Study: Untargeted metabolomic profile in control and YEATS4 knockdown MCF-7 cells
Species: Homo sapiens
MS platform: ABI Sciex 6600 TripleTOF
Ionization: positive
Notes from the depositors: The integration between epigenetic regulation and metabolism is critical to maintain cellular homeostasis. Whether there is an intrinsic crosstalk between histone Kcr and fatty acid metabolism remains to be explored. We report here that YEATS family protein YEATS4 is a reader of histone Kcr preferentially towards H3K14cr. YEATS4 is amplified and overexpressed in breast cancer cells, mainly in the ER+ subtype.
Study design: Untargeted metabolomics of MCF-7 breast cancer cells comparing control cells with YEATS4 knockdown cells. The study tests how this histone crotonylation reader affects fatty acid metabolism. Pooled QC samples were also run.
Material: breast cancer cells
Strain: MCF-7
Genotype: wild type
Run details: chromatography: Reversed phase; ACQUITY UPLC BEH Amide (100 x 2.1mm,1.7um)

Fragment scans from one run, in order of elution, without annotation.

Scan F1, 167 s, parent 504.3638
s 30-100%: [504.363]
m 10-30%: [258.063, 339.077, 363.304, 151.054, 311.072, 359.273, 367.069, 384.093, 389.827, 412.104, 414.121]
w 0-10%: [56.068, 69.072]

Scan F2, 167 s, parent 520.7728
s 30-100%: [184.080]
m 10-30%: [104.107, 185.077]
w 0-10%: [504.366, 60.084, 86.099, 125.002, 258.126, 502.348]

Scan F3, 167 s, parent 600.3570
s 30-100%: [600.348, 104.110, 262.063, 184.082]
m 10-30%: [582.426]
w 0-10%: [344.098, 362.091, 182.089, 186.084, 339.308, 86.102, 177.089, 185.081, 266.108]

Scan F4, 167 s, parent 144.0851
s 30-100%: [115.059, 144.084, 91.056, 117.071]
m 10-30%: [128.053, 127.061, 77.042, 103.061]
w 0-10%: [53.041, 70.069, 89.040, 102.046, 116.055, 65.049]

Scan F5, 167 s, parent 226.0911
s 30-100%: [112.051]
m 10-30%: [95.025, 117.073]
w 0-10%: [58.066, 107.050, 123.060, 143.082, 144.091, 154.072, 190.071, 43.018, 54.038, 59.051, 79.056]

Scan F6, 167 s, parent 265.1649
s 30-100%: [120.085, 223.988, 136.062]
m 10-30%: [196.970, 88.006, 112.051, 144.048, 148.057]
w 0-10%: [72.077, 79.056, 80.953, 103.064, 114.047, 117.026]

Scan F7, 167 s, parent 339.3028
s 30-100%: [69.073, 71.086, 79.056, 97.099, 104.963, 41.038, 44.022, 50.033, 55.057, 57.076, 78.050, 83.090, 93.075, 121.102]

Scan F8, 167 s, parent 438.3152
s 30-100%: [420.309, 284.304, 266.293, 438.318, 155.018, 44.051]
m 10-30%: [364.271, 43.927, 71.076, 97.065, 112.057, 133.090, 134.148, 194.036]

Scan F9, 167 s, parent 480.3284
s 30-100%: [339.302]
w 0-10%: [265.260, 308.306, 104.107]

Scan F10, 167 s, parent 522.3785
s 30-100%: [184.080, 522.378, 104.110]
m 10-30%: [504.368]

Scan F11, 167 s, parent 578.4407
s 30-100%: [522.381, 184.080, 104.111]
m 10-30%: [504.365, 578.440]
w 0-10%: [560.429]

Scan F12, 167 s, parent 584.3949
s 30-100%: [104.113, 578.430, 184.076, 443.364, 44.050, 89.059, 255.259, 526.297, 560.429]
m 10-30%: [59.917, 136.053, 215.776, 243.083, 250.308]

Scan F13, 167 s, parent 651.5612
s 30-100%: [651.559]
m 10-30%: [129.070, 184.076]
w 0-10%: [63.066, 95.084, 97.968, 121.103, 123.085, 131.091, 133.120, 145.110, 161.127, 173.107, 177.034]

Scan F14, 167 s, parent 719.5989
s 30-100%: [184.080]
m 10-30%: [342.057, 345.011, 651.549]
w 0-10%: [185.090, 340.064, 343.022, 393.057, 448.073, 701.576, 104.111, 289.053, 341.010, 344.038]

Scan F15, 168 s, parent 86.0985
s 30-100%: [44.014, 54.950, 70.045, 42.032, 51.004, 52.023, 55.985, 57.060, 64.033, 67.081, 70.993, 73.906, 77.952, 80.083]

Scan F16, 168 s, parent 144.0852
s 30-100%: [115.056, 144.084, 117.073, 91.056]
m 10-30%: [127.056, 103.057, 77.041, 116.070, 128.056]
w 0-10%: [65.040, 89.042, 126.052, 142.073, 53.046]

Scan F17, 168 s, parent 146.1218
s 30-100%: [87.046, 43.019]
w 0-10%: [60.083, 144.084]

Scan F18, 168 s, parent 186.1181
s 30-100%: [86.096, 84.046]
m 10-30%: [43.998, 55.055, 56.051, 70.066, 74.933, 87.048, 93.062, 96.929, 98.063, 111.072, 117.923, 140.110]

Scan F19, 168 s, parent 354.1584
s 30-100%: [225.094, 152.076, 150.059, 281.140, 130.069, 163.090, 207.081, 249.120, 267.128, 275.137, 292.158, 293.141, 94.881, 134.065]

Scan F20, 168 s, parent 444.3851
s 30-100%: [444.386, 85.032]
w 0-10%: [150.057, 281.133, 60.081, 145.060, 225.085, 231.994, 241.159, 249.111, 250.243, 255.154, 265.276, 267.101]

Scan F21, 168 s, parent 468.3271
s 30-100%: [184.080]
w 0-10%: [86.099]

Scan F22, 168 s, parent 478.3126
s 30-100%: [184.082, 337.283]
m 10-30%: [468.323]
w 0-10%: [327.300, 450.322, 44.051, 80.951, 83.085, 86.095, 95.091, 123.124, 125.002, 153.889, 166.071]

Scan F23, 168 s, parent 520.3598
s 30-100%: [184.080]
m 10-30%: [104.107, 520.353]
w 0-10%: [478.340, 502.357, 337.283]

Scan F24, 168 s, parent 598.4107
s 30-100%: [598.414, 184.080, 104.111]
m 10-30%: [520.356, 580.409]
w 0-10%: [136.066, 502.347, 86.100, 258.126, 262.053, 362.096, 162.888, 169.919, 303.038]

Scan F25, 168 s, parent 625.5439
s 30-100%: [625.540, 598.420]
m 10-30%: [339.310, 265.262, 119.089, 133.105, 361.089, 580.365]
w 0-10%: [81.071, 86.103, 95.085, 97.098, 104.110, 109.105]

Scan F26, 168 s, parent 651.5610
s 30-100%: [651.556]
m 10-30%: [625.540, 95.088]
w 0-10%: [93.069, 173.135, 233.162, 43.025, 46.000, 67.060, 69.075, 71.088, 81.071, 91.056, 102.936]

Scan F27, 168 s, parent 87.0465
s 30-100%: [43.020]
m 10-30%: [87.043, 42.039, 45.943, 47.055, 47.919, 57.889, 62.980, 66.981, 67.954, 70.028, 77.004, 81.956, 83.071]

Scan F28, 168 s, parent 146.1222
s 30-100%: [87.046, 43.019]
w 0-10%: [60.081]

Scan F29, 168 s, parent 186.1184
s 30-100%: [87.045]
m 10-30%: [43.020, 57.070, 86.097, 159.060]
w 0-10%: [41.031, 74.946, 81.068, 50.955, 72.081, 75.902, 105.074, 106.004, 107.131]

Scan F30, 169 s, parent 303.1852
s 30-100%: [182.157, 240.152]
m 10-30%: [258.162, 42.034, 86.003, 205.118, 223.125]
w 0-10%: [67.054, 81.073, 85.063, 88.041, 95.087, 97.018, 105.073]

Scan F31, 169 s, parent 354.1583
s 30-100%: [150.056, 152.075, 281.135, 130.068, 225.092, 163.091, 249.113, 275.119, 292.149]
m 10-30%: [267.126, 293.139, 159.093, 207.081, 134.067]

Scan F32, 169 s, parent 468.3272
s 30-100%: [184.078]

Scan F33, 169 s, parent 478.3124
s 30-100%: [337.286, 184.082]
w 0-10%: [86.102, 95.088, 123.119, 407.050, 419.282, 61.944, 67.971, 71.076, 81.071, 83.091, 104.113, 121.113]

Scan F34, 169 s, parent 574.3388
s 30-100%: [574.331, 262.063]
m 10-30%: [104.111, 337.286]
w 0-10%: [184.082, 136.059, 313.289, 478.349, 45.974, 48.056, 70.029, 86.097, 95.077, 148.908]

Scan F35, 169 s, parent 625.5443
s 30-100%: [625.541, 339.310, 574.338]
m 10-30%: [91.057, 93.072, 203.190, 262.061]
w 0-10%: [69.075, 71.086, 95.089, 104.113, 105.071, 107.092, 135.118]

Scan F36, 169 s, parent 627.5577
s 30-100%: [627.553, 341.319, 625.551]
m 10-30%: [339.292]
w 0-10%: [57.069, 104.110, 105.073, 107.089, 133.112, 205.207, 243.219, 50.983, 57.952, 71.087]

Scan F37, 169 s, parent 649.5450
s 30-100%: [649.549]
m 10-30%: [627.556]
w 0-10%: [69.074, 81.073, 91.053, 93.071, 95.089, 97.102, 105.077, 111.118, 119.090, 169.107, 197.140, 265.264]

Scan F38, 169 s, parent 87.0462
s 30-100%: [43.020]
m 10-30%: [87.047, 44.019, 45.968, 48.909, 50.989, 51.967, 56.053, 58.962, 63.066, 69.002, 71.072, 74.965, 76.992]

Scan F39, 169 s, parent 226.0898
s 30-100%: [112.051]
m 10-30%: [69.046, 95.028, 120.059, 147.061, 93.072, 94.038, 107.051, 151.059, 197.087]
w 0-10%: [57.074, 59.050, 79.060, 81.049]

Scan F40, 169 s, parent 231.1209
s 30-100%: [159.088, 118.067, 132.094, 76.931, 77.041, 85.961, 112.048, 116.129, 123.058, 130.074, 142.063, 156.862, 157.081, 168.091]

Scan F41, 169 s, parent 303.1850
s 30-100%: [159.097, 240.154, 182.161, 188.073, 223.118, 97.012, 130.074, 132.084, 146.066, 258.162]
m 10-30%: [57.034, 59.000, 70.066, 76.024]

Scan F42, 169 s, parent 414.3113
s 30-100%: [147.080]
m 10-30%: [130.057, 136.066, 187.072, 211.215]
w 0-10%: [102.058, 153.078, 224.176, 268.235, 58.040, 84.042, 101.076, 114.068, 133.084]

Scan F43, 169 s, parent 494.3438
s 30-100%: [184.080]
w 0-10%: [104.110, 494.338]

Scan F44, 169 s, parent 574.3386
s 30-100%: [574.338, 262.063]
m 10-30%: [104.108, 510.374]
w 0-10%: [184.076, 313.289, 492.372, 145.106, 182.095, 213.166, 358.218, 556.348, 86.098, 96.917]

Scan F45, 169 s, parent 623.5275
s 30-100%: [623.532]
m 10-30%: [339.307, 574.335]
w 0-10%: [262.061, 117.071, 71.086, 79.056, 81.072, 91.060, 95.089, 107.089, 123.122, 131.091, 157.109]

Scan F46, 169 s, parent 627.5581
s 30-100%: [627.563, 341.322, 623.535]
m 10-30%: [234.161, 95.091, 203.192]
w 0-10%: [71.089, 85.102, 91.059, 93.073, 117.075, 119.089, 123.121, 184.076]

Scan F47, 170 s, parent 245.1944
s 30-100%: [86.097, 113.038]
m 10-30%: [69.073, 96.018, 142.033]
w 0-10%: [58.069, 70.033, 87.068, 162.112, 190.037, 139.129, 143.178, 146.978, 147.169]

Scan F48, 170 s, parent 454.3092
s 30-100%: [313.284]
m 10-30%: [159.100, 57.073, 95.087, 130.068, 132.081, 188.075]
w 0-10%: [44.051, 71.088, 123.118, 136.064, 184.080, 231.124, 239.245]

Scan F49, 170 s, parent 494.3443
s 30-100%: [184.080]
m 10-30%: [104.110]
w 0-10%: [494.348]

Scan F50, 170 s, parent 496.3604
s 30-100%: [184.080, 104.110, 496.362]
w 0-10%: [478.347, 86.099]

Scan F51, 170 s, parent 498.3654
s 30-100%: [184.080, 496.362, 104.110]
m 10-30%: [498.365, 478.350, 185.081, 105.113]
w 0-10%: [186.084, 480.359, 86.098, 419.276, 258.119]

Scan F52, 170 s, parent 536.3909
s 30-100%: [184.082, 104.107, 498.362, 281.062]
m 10-30%: [518.384, 415.054, 395.368, 86.098, 185.083, 341.031]
w 0-10%: [105.115, 186.082, 480.356, 147.068]

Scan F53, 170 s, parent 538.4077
s 30-100%: [538.409, 184.082, 104.111]
m 10-30%: [536.396, 520.392]
w 0-10%: [281.067, 283.054, 147.070, 282.060, 417.058, 73.046, 86.098, 125.005, 223.085]

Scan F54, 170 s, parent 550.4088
s 30-100%: [104.111, 550.411, 184.082]
m 10-30%: [532.400]
w 0-10%: [86.097, 258.119, 548.395]

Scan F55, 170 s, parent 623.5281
s 30-100%: [623.529, 550.411]
m 10-30%: [184.080]
w 0-10%: [313.287, 67.054, 79.056, 95.087, 131.088, 239.245, 532.393, 71.087, 81.075, 93.072, 109.104]

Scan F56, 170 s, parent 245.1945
s 30-100%: [86.099, 113.041]
m 10-30%: [69.073]
w 0-10%: [44.050, 73.100, 80.048, 142.043, 213.064, 68.051, 70.071, 72.070, 81.076, 88.099, 91.027]

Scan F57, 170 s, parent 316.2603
s 30-100%: [85.029]
m 10-30%: [60.082]
w 0-10%: [86.099, 155.146, 71.086, 109.107, 114.058, 137.137, 144.111, 218.098, 256.105, 257.190]

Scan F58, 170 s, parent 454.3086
s 30-100%: [313.284]
w 0-10%: [57.073, 71.087, 83.089, 85.031, 89.065, 95.088, 184.088, 282.287, 376.365, 69.073, 81.070, 97.104, 109.101]

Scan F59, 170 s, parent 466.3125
s 30-100%: [184.076, 313.284, 325.282]
m 10-30%: [85.028, 104.110, 43.903, 83.068, 86.097, 135.118, 139.939, 179.113, 205.004, 231.116, 251.245]

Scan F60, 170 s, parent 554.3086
s 30-100%: [104.111]
m 10-30%: [184.078, 86.095, 457.223, 536.288]
w 0-10%: [149.832, 177.052, 179.045, 186.088, 242.024, 307.331, 336.340, 374.334, 375.651]

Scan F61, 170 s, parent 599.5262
s 30-100%: [599.532, 313.279]
m 10-30%: [203.187, 339.305]
w 0-10%: [57.072, 67.053, 83.085, 85.105, 104.107, 119.087, 137.135, 151.153, 173.135, 175.151]

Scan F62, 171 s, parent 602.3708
s 30-100%: [602.371, 262.061]
m 10-30%: [599.522, 104.113]
w 0-10%: [60.085, 86.098, 264.060, 313.289, 314.288, 341.322, 363.089, 364.113, 57.073, 96.920]

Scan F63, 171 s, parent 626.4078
s 30-100%: [234.157, 602.378, 340.303, 339.305, 362.099, 478.353]
m 10-30%: [131.101, 184.076, 203.183, 341.320, 344.088, 602.551, 68.050, 79.054]

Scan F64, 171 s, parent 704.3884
s 30-100%: [184.078, 704.398]
m 10-30%: [626.540, 392.100]
w 0-10%: [185.086, 339.295, 340.305, 702.222, 86.099, 104.110, 234.157, 259.729, 264.878, 313.262]

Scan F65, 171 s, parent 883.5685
s 30-100%: [623.529]
m 10-30%: [883.564, 704.395, 184.073]
w 0-10%: [104.111, 313.284, 339.292, 385.289, 704.574, 62.964, 239.743, 269.189, 311.241, 392.103]

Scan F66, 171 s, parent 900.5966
s 30-100%: [623.525]
w 0-10%: [624.526, 883.577, 94.058, 311.255, 313.279, 315.927, 339.295, 367.282, 451.791, 513.857, 521.149, 533.630, 537.282]

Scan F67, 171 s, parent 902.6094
s 30-100%: [625.545]
m 10-30%: [623.529]
w 0-10%: [339.303, 311.263, 603.551, 624.540]

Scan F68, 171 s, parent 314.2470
s 30-100%: [85.029]
m 10-30%: [69.070, 135.122, 225.026, 225.246, 226.792, 226.983, 227.233, 46.979, 60.084, 95.087, 177.105, 220.262, 222.087]

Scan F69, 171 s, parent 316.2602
s 30-100%: [85.030]
w 0-10%: [60.083, 257.196, 316.258, 57.043, 82.949, 135.118, 144.112, 155.145, 173.157]

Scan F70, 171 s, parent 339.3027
s 30-100%: [83.089, 97.099, 55.054, 85.030, 316.258, 57.036, 60.080, 67.053, 69.072, 71.041, 81.073, 93.072, 95.082, 107.085]

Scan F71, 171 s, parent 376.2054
s 30-100%: [86.098]
m 10-30%: [104.057, 146.069]
w 0-10%: [203.144, 98.063]

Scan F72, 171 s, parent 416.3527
s 30-100%: [416.348, 85.030]
m 10-30%: [136.069, 60.083, 144.106, 145.054, 203.144, 71.085, 86.102, 110.998, 129.057, 339.263, 376.264]
w 0-10%: [57.077]

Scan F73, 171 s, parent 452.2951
s 30-100%: [311.270]
w 0-10%: [123.122, 280.271, 416.357, 44.051, 55.056, 81.072, 85.032]

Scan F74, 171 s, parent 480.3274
s 30-100%: [339.302]
w 0-10%: [44.052]

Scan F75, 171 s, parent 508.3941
s 30-100%: [339.307, 104.110, 184.076, 367.335]
m 10-30%: [44.052, 490.359]
w 0-10%: [62.062, 86.099, 155.014, 336.334, 71.087, 95.088, 293.300, 325.279]

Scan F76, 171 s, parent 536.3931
s 30-100%: [104.110, 184.078, 281.064]
m 10-30%: [508.356, 415.044, 518.390, 147.071, 341.033, 353.325, 367.343]
w 0-10%: [221.091, 395.359, 503.141, 44.052]

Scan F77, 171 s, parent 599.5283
s 30-100%: [599.528, 313.289]
m 10-30%: [203.190, 536.379, 518.393]
w 0-10%: [79.054, 105.073, 239.247, 361.102, 367.289, 57.071, 69.072, 71.087, 81.072]

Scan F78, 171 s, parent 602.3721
s 30-100%: [602.377, 262.063, 599.521]
m 10-30%: [313.281, 104.111, 341.314]
w 0-10%: [182.089, 257.212, 599.328, 81.067, 95.093, 145.821, 184.074, 196.968]

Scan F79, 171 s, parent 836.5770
s 30-100%: [651.563]
m 10-30%: [602.377]
w 0-10%: [184.072, 602.560, 104.105, 218.260, 219.266, 262.069, 324.259, 387.316, 446.783, 516.979, 526.333, 576.515]

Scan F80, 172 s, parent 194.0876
s 30-100%: [91.059]
w 0-10%: [76.044]

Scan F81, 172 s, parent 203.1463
s 30-100%: [132.047, 91.056, 130.068]
m 10-30%: [44.053, 76.045, 86.100, 104.049, 87.958, 100.984, 104.979, 111.058, 120.065, 125.011, 127.989]

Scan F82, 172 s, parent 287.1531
s 30-100%: [86.098, 94.072, 104.054, 104.979, 121.114, 130.052, 144.900, 151.922, 236.842, 179.975, 181.049, 188.939, 194.048, 194.177]

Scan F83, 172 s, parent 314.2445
s 30-100%: [85.030]
m 10-30%: [60.082]
w 0-10%: [97.066, 144.104, 252.139, 72.079, 101.044, 135.084, 136.064, 153.137, 157.052, 157.973, 170.993, 179.099]

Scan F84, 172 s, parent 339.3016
s 30-100%: [69.073, 81.072, 339.305, 55.041, 83.091, 93.071, 95.091, 110.091, 111.095, 121.108, 158.804, 183.173, 185.128, 191.074]

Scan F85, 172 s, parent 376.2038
s 30-100%: [86.099]
m 10-30%: [146.064]
w 0-10%: [104.055, 203.142, 98.061, 61.011, 69.073, 174.063]

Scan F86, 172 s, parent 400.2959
s 30-100%: [133.064, 86.098]
m 10-30%: [87.059, 376.264, 57.070, 71.087, 116.037]
w 0-10%: [70.028, 74.014, 85.028, 104.064, 173.068, 190.085, 191.185]

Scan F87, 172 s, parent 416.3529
s 30-100%: [85.033, 416.348]
m 10-30%: [60.082, 339.271]
w 0-10%: [83.084, 103.043, 136.066, 144.107, 145.060, 163.148, 167.148, 44.050, 101.059, 111.087]

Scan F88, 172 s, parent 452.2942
s 30-100%: [311.267]
m 10-30%: [416.351]
w 0-10%: [219.216, 44.050, 69.069, 81.074, 83.089, 85.029, 95.084, 97.103, 109.099, 111.123, 135.118, 137.133]

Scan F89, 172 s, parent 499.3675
s 30-100%: [499.372, 311.272, 105.113, 184.080, 185.080, 186.082, 187.093, 481.354]
m 10-30%: [69.988, 104.110, 73.890, 87.102, 95.091, 106.118]

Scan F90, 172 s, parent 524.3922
s 30-100%: [184.080, 524.391, 104.110]
m 10-30%: [506.378]
w 0-10%: [105.114, 86.098, 185.084]

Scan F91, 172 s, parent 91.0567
s 30-100%: [65.040, 67.027, 69.949, 40.959, 56.056, 70.882, 71.066, 73.092, 74.068, 75.098, 76.966, 79.931, 80.085, 84.885]
